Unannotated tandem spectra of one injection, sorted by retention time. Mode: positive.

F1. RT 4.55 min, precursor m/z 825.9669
825.9661  100; 823.0474  6; 822.0215  13; 792.4236  9; 773.1000  7; 753.2656  7; 689.9927  7; 616.6683  6; 594.1099  6; 542.2712  6; 523.2841  7; 454.7007  6; 355.1784  7; 303.9940  6

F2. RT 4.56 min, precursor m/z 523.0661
510.2624  62; 485.3340  60; 451.4870  100; 443.4926  60; 424.4751  67; 383.2335  55; 353.1625  72; 346.2641  72; 340.1450  55; 306.1388  56; 215.0771  63; 197.1302  55; 197.0434  56; 187.0726  56

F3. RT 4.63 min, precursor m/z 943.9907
943.9909  100; 926.6063  9; 847.2153  9; 833.1088  8; 796.8698  8; 707.6746  8; 677.1425  8; 659.9769  9; 584.2622  12; 572.1036  8; 545.2237  9; 473.0420  8; 440.2467  9; 426.4754  11

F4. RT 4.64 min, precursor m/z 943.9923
943.9937  100; 800.0943  12; 749.2431  12; 675.2594  14; 664.1389  11; 657.9580  13; 559.5849  12; 548.9712  13; 480.5050  14; 425.4666  12; 368.4553  11; 315.1137  12; 273.1429  12; 252.9894  13

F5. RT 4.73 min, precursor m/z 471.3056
471.3043  100; 424.3146  43; 422.9997  21; 407.2465  20; 317.2456  17; 315.1507  16; 312.2199  18; 305.1858  16; 302.1967  24; 282.9630  20; 202.9375  16; 201.0883  16; 177.1630  17; 173.1297  16

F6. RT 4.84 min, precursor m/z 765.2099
763.1514  12; 749.6346  11; 748.6511  9; 666.2624  15; 603.0212  9; 594.4259  9; 478.1160  36; 477.1144  100; 401.1234  10; 382.1388  9; 382.0485  8; 327.1895  8; 265.0585  9; 263.1494  9

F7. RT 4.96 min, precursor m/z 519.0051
517.3118  39; 508.2874  31; 481.3021  31; 466.8251  35; 427.1574  31; 424.9708  32; 424.4778  40; 407.2333  35; 395.4821  100; 368.9675  49; 304.1277  31; 219.1504  34; 210.9558  32; 166.0770  36

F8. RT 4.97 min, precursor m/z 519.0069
517.3454  43; 516.3454  62; 498.4801  50; 453.3166  39; 451.4938  100; 431.0814  41; 424.4664  78; 414.4783  38; 377.9807  64; 364.9444  37; 285.2369  36; 285.1098  43; 197.0672  45; 171.0325  35

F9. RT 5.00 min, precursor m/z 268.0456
234.9844  8; 224.0534  11; 192.0800  15; 191.0750  100; 190.0635  21; 183.9733  8; 181.0697  11; 180.9005  6; 178.0615  30; 177.0611  27; 176.0557  42

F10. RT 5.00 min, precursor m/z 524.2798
453.9388  4; 363.9832  5; 349.2134  5; 332.1345  5; 331.1298  11; 319.1298  11; 313.9980  5; 313.2018  10; 312.1969  23; 225.0888  8; 215.0133  4; 214.0934  11; 213.0900  100; 166.0715  5

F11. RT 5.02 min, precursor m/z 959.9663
957.9974  100; 833.7211  21; 763.1940  18; 728.5212  14; 687.3008  15; 594.7209  15; 572.3134  16; 524.6919  15; 412.9297  16; 392.0707  17; 381.1030  15; 377.4663  14; 269.0652  17; 251.1243  14

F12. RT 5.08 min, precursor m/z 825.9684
825.9658  100; 822.0067  8; 664.4161  8; 553.7236  9; 547.0562  7; 530.0923  7; 513.3271  8; 512.0365  9; 483.1675  9; 453.0929  8; 426.1630  7; 425.1542  18; 367.0354  8; 307.1914  8

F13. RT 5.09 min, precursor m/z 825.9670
825.9669  100; 823.5217  6; 822.0139  10; 765.1985  6; 694.9527  7; 693.9506  8; 665.2230  6; 632.7455  6; 581.9342  7; 523.6436  6; 435.1724  6; 425.1557  44; 349.9812  7; 229.9885  6

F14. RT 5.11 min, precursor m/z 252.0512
252.0518  14; 243.0227  4; 238.1767  4; 233.0889  3; 216.9481  5; 215.0846  11; 213.9156  4; 204.0634  7; 186.8250  5; 169.9904  28; 168.9918  3; 168.0505  6; 167.9935  100

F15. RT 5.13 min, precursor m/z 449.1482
429.2651  6; 397.2330  7; 393.0849  78; 355.0463  7; 338.0236  11; 337.0241  100; 281.2299  6; 257.1108  7; 239.0457  6; 231.0794  7; 213.1042  9; 211.1177  11; 195.0588  8; 181.0939  7

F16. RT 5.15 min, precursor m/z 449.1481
425.0787  13; 413.2346  13; 411.2025  14; 393.0815  25; 355.2083  17; 355.0371  24; 338.0279  30; 337.0217  100; 324.2162  15; 312.6921  22; 311.1458  14; 277.1635  14; 225.1273  16; 221.0281  15

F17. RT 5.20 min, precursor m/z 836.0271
836.0312  63; 809.0027  14; 807.9980  100; 738.9238  14; 680.5937  13; 679.2249  17; 677.0807  18; 634.1597  17; 575.4934  29; 504.5919  15; 373.6605  15; 305.1836  16; 245.0679  15; 180.0874  16

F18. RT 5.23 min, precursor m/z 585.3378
585.3295  30; 444.7466  19; 401.2045  19; 397.2471  21; 395.1593  20; 380.1904  17; 372.2154  31; 371.2172  100; 341.1594  21; 325.2193  32; 324.2147  53; 228.1316  19; 216.1269  22; 202.1095  46

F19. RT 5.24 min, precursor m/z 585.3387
585.3419  15; 583.3046  11; 565.3424  11; 538.3456  11; 529.7849  13; 395.1525  11; 371.2199  24; 367.2390  15; 341.2300  18; 330.1223  11; 322.8869  11; 217.1226  35; 216.1237  100; 196.0618  10

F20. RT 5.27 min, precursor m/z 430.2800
402.2135  10; 391.2122  15; 379.0233  12; 347.1667  10; 324.2272  11; 284.1466  80; 270.1336  11; 266.1374  10; 252.1228  100; 245.0361  16; 229.0762  10; 224.1532  12; 211.0448  11; 201.1295  18

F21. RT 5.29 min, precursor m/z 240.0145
240.0169  3; 207.9903  17; 203.1821  3; 182.9894  4; 181.9993  7; 180.9945  30; 179.9937  100; 179.0924  5; 168.9962  3

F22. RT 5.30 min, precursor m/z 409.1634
409.1643  100; 390.2939  8; 372.1386  7; 353.1817  8; 323.2398  7; 313.1955  8; 239.1076  9; 238.1108  11; 234.1131  10; 229.0666  9; 228.1536  14; 219.0385  8; 215.0883  10; 207.0386  6

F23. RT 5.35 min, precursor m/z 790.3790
409.1626  40; 404.2070  3; 389.1854  2; 388.1841  25; 387.1795  100; 369.1693  2; 346.1226  3; 281.1003  4; 268.1255  7; 267.1224  50

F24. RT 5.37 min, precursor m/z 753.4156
713.9576  4; 712.9684  3; 712.0670  2; 711.9533  13; 675.8691  2; 579.9445  2; 569.2968  2; 411.1713  3; 410.1672  28; 409.1627  100; 368.2475  4; 367.2438  7; 365.2293  3

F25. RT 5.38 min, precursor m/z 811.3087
686.2491  16; 653.8494  19; 606.1060  18; 565.3086  17; 533.0586  16; 472.3567  22; 428.1374  20; 425.1389  83; 415.2546  19; 410.1623  25; 409.1569  100; 375.1855  21; 295.1081  16; 234.0439  20

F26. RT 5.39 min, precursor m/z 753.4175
753.4085  7; 713.9436  12; 711.9600  65; 472.3535  8; 471.3650  6; 440.8772  7; 411.1699  9; 410.1657  18; 409.1608  100; 371.2213  6; 367.2531  10; 301.0720  6; 191.1092  7; 185.0138  6

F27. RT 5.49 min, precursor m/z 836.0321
836.0311  100; 808.9965  25; 808.0101  83; 772.2094  15; 696.1700  18; 577.4951  16; 575.4866  16; 555.0836  17; 545.2084  15; 510.3254  15; 423.0945  18; 381.2258  25; 362.0403  15; 247.0823  19

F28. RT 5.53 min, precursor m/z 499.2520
499.2518  100; 497.3259  6; 484.2798  5; 455.3753  6; 455.3113  12; 416.2443  7; 415.2728  6; 360.8513  6; 346.1067  7; 330.9551  7; 303.2150  6; 271.1771  6; 242.1554  5; 207.1013  10

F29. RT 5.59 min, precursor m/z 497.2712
497.2766  100; 477.1797  8; 379.0963  10; 365.0602  11; 362.0676  8; 345.8069  7; 343.1357  12; 337.2760  8; 312.9681  14; 293.1003  8; 287.2411  10; 285.0346  8; 246.1483  7; 233.0454  9

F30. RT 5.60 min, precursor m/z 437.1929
437.1891  100; 377.1768  12; 358.1820  11; 349.0859  13; 313.2046  11; 276.9580  12; 273.1033  13; 271.1169  14; 254.1837  12; 229.0739  14; 214.2566  13; 210.0624  12; 195.0452  12; 175.0008  14

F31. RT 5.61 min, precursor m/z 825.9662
825.9671  100; 823.3820  7; 822.0301  11; 710.3604  8; 667.8771  7; 639.1255  7; 597.9838  8; 509.3111  7; 437.2126  13; 389.6864  8; 389.1503  7; 365.2277  7; 333.1980  9; 306.1678  8

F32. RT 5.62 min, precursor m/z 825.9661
825.9644  100; 823.0064  7; 822.0156  16; 795.1298  7; 635.0005  9; 500.8547  8; 437.2166  7; 402.0594  7; 351.2109  17; 347.0797  8; 333.2067  8; 321.1947  8; 248.0902  7; 189.0870  8

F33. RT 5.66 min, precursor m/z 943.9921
943.9865  100; 940.9512  21; 839.7061  18; 692.2029  23; 658.1893  18; 657.9379  18; 578.2762  20; 495.0539  19; 483.6609  18; 451.4884  45; 439.2098  19; 395.4786  18; 373.7394  19; 282.1564  18

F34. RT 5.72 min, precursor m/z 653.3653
653.3711  100; 576.5360  8; 561.0280  6; 552.7747  7; 539.1699  10; 528.9284  7; 526.0353  6; 491.3099  14; 450.9501  6; 419.1493  8; 385.2085  6; 278.2068  6; 254.2523  8; 213.1129  9

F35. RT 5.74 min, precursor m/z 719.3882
717.3795  2; 682.3639  2; 427.1944  3; 410.1801  11; 409.1741  25; 389.1940  2; 387.1938  5; 380.1653  2; 336.2171  4; 335.2165  36; 334.2431  3; 334.2076  28; 333.2033  100; 283.1679  2

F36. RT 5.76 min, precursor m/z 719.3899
717.4462  25; 600.6086  21; 548.5663  19; 461.7104  20; 409.1765  95; 401.1582  19; 371.2013  21; 356.0891  19; 349.0521  20; 346.2450  20; 338.1102  20; 335.2135  27; 334.2071  34; 333.2060  100

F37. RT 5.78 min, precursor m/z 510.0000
500.3206  38; 498.5063  44; 480.4822  91; 457.2331  38; 451.4920  42; 413.0947  40; 406.2125  62; 386.4761  100; 383.1056  46; 377.7343  44; 376.2353  40; 340.2570  43; 175.0740  43; 169.0931  49

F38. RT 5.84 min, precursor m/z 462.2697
446.2432  11; 445.2411  100; 401.2229  22; 345.1506  44; 274.1733  7; 273.1648  10; 256.1622  6; 255.1590  70; 237.0938  7; 218.1084  22; 217.1071  89; 211.1297  13; 174.0854  8; 173.0812  46

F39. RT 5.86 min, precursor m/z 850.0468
809.9977  3; 809.0087  16; 807.9992  100; 675.9782  3; 439.1975  4; 438.1976  18; 437.1937  62; 415.2160  2

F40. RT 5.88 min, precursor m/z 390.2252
369.0960  16; 358.1940  17; 358.1310  18; 344.2168  15; 343.1949  28; 307.1707  16; 301.2121  14; 290.1567  15; 270.0205  16; 266.1581  45; 265.1869  19; 265.1561  100; 241.0555  14; 194.0691  15

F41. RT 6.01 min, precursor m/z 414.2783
355.2182  3; 316.1778  12; 315.1747  52; 266.0571  2; 238.1317  28; 237.1273  100; 209.1305  4; 208.0878  3; 194.1087  4; 181.1110  2

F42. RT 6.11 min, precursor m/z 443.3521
443.3587  55; 425.3322  31; 408.3343  29; 287.1975  68; 286.1841  35; 285.1825  100; 271.1644  22; 269.1878  42; 246.0090  22; 215.1432  22; 211.1498  52; 201.1241  29; 197.1370  21; 191.1087  21

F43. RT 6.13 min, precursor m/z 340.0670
308.0425  11; 282.0363  9; 281.0513  11; 280.0464  66; 276.0135  15; 248.0201  57; 220.0254  8; 219.1190  6; 207.0125  34; 206.0102  100; 194.0800  8; 188.0544  25; 173.0327  12; 167.9930  12

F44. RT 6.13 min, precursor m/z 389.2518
389.2503  100; 377.0840  5; 369.1212  4; 336.1910  4; 307.3404  4; 307.1877  4; 290.1056  6; 282.2747  4; 278.9238  4; 267.1992  6; 265.1618  4; 239.1280  5; 204.9276  4; 189.1653  4

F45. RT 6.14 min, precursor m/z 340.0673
308.0341  16; 281.0511  16; 280.0445  100; 277.0144  18; 276.0113  20; 249.0275  11; 248.0179  49; 220.0271  25; 207.0139  11; 206.0091  83; 188.0530  25; 173.0990  11; 172.0319  12; 167.9911  29

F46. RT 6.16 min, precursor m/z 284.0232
265.1286  9; 250.0358  7; 245.1258  9; 222.2227  5; 211.9715  12; 210.1005  8; 208.9913  5; 199.9832  6; 198.9500  14; 197.9513  7; 169.9829  6; 169.0095  15; 168.0650  8; 167.9939  100

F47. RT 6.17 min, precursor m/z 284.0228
282.2835  7; 254.1566  11; 235.0717  12; 226.1223  10; 211.9650  15; 207.9839  7; 199.9717  9; 198.9503  4; 193.1558  10; 191.0864  11; 187.0854  9; 168.9883  10; 167.9944  100; 166.9828  8

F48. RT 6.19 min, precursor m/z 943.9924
943.9891  100; 928.1736  19; 904.0659  20; 793.2785  21; 721.3059  19; 621.9120  19; 591.7881  19; 523.2261  17; 498.0291  20; 485.0568  17; 480.4854  17; 463.2253  17; 431.1600  17; 173.1349  20

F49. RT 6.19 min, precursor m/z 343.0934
343.0974  14; 326.1452  7; 301.1623  11; 284.1186  7; 274.3332  8; 264.2678  8; 263.0087  20; 262.0237  27; 261.0151  100; 256.2538  7; 253.0749  7; 233.9977  8; 233.0145  7; 216.0619  7

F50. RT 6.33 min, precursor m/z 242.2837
242.2829  100; 240.1347  13

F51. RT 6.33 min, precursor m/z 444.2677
444.2665  19; 442.3065  6; 405.3114  4; 363.1965  14; 362.1907  100; 345.2221  3; 331.2025  4; 326.0460  3; 313.2423  3; 279.0070  6; 266.0343  3; 257.1869  3; 198.2112  4; 187.1497  3

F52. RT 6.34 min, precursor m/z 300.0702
266.0671  20; 254.2833  17; 248.0545  21; 225.0549  13; 224.0559  40; 192.0780  20; 191.0752  100; 190.0676  45; 179.0665  21; 178.0690  77; 177.0614  30; 176.1492  13; 176.0520  36; 176.0061  12

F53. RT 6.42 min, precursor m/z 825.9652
825.9619  100; 823.0099  12; 822.0245  30; 751.8903  10; 627.1823  9; 497.0581  9; 495.1497  11; 467.3172  10; 356.9039  13; 338.0363  13; 283.1765  11; 265.0793  11; 263.1227  10; 221.0808  12

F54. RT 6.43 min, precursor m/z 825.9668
825.9602  100; 767.4201  5; 740.9096  6; 692.7304  6; 631.1108  7; 620.1476  6; 581.9367  6; 566.3362  6; 449.2428  6; 413.1671  5; 398.1775  7; 396.1016  6; 216.0881  6; 195.0326  7

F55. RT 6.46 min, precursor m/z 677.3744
677.3819  100; 657.4158  5; 561.2529  6; 557.9949  6; 548.2806  5; 517.3140  6; 515.3127  14; 478.2582  9; 445.2524  5; 412.2046  7; 354.2255  5; 241.0418  5; 235.1165  5; 179.0878  13

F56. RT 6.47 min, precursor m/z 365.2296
363.1936  100; 362.1918  10; 286.0572  6; 284.2845  8; 284.1060  5; 273.1485  6; 272.1528  7; 256.2894  6; 246.1271  11; 245.1167  10; 244.1255  9; 213.1317  5; 210.1392  8; 207.1064  7

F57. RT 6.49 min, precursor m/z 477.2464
477.2437  100; 433.2593  5; 415.0694  5; 398.1870  5; 397.1866  16; 375.0969  5; 348.1336  5; 337.2664  7; 335.1872  10; 314.2720  9; 266.2421  6; 255.2003  6; 214.1254  5; 197.0107  6

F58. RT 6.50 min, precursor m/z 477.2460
477.2502  100; 439.3185  14; 433.2287  30; 397.1827  25; 393.2680  14; 352.2035  18; 351.1547  17; 330.8878  14; 286.1787  15; 248.1390  15; 229.0708  19; 195.0003  19; 181.1293  14; 175.1193  18

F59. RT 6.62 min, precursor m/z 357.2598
357.2604  100; 355.1707  5; 341.2346  4; 336.2130  4; 295.2498  4; 279.1779  4; 261.1406  3; 260.0240  11; 234.1080  3; 233.0182  3; 232.0242  3; 211.1086  3; 201.1768  3; 182.1295  4

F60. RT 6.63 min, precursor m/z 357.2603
357.2618  100; 343.0577  13; 337.1715  14; 321.1960  13; 319.1878  14; 300.1169  11; 296.3016  16; 284.1309  10; 260.0184  20; 222.0956  10; 199.1349  12; 191.1637  15; 191.1266  27; 183.1306  12

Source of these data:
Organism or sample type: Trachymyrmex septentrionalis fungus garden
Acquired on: maXis
Study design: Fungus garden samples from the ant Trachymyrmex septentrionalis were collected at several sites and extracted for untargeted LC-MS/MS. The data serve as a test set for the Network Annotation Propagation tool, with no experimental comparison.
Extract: dichloromethane/methanol
Method: C18 reversed phase, ESI, maXis Q-TOF
Material: fungus garden
Study: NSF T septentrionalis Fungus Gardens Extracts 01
